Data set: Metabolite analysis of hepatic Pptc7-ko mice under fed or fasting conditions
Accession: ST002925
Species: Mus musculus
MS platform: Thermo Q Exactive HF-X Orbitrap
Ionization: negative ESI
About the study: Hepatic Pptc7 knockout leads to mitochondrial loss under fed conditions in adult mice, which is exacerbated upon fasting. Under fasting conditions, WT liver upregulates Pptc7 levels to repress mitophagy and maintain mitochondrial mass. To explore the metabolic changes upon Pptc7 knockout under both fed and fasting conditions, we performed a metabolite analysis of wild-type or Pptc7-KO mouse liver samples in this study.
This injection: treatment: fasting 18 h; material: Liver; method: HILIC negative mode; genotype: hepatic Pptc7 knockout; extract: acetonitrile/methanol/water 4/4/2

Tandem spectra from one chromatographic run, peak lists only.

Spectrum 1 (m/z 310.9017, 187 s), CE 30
large (>20%): [274.8807,292.8913]

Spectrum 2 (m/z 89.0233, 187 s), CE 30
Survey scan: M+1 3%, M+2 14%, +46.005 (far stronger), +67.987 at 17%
large (>20%): [89.0233]
small (<5%): [71.0127,87.0077]

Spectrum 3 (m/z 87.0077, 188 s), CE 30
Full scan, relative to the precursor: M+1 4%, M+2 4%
large (>20%): [87.0077]
medium (5-20%): [59.0127]

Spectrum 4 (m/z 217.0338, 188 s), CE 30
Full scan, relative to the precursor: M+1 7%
large (>20%): [135.0303]
small (<5%): [59.0127]

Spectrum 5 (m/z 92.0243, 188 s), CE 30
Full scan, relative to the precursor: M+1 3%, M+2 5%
large (>20%): [92.0244]
medium (5-20%): [65.0134]

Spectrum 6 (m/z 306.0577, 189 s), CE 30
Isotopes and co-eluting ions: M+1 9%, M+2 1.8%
large (>20%): [61.9872]

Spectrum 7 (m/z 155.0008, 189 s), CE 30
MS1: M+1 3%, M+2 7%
large (>20%): [59.0127]

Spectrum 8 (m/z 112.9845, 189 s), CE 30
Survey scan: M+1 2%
large (>20%): [68.9946]
medium (5-20%): [112.9845]

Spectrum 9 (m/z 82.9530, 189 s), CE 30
large (>20%): [82.9531]
small (<5%): [66.9581]

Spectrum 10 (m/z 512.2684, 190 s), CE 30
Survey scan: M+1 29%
large (>20%): [512.2687]

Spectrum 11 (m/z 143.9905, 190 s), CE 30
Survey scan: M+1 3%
large (>20%): [61.9872]
medium (5-20%): [78.9751,101.0703,105.0428,121.1046,134.1735]

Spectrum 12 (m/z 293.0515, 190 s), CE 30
large (>20%): [135.0303,232.9244,274.8809]
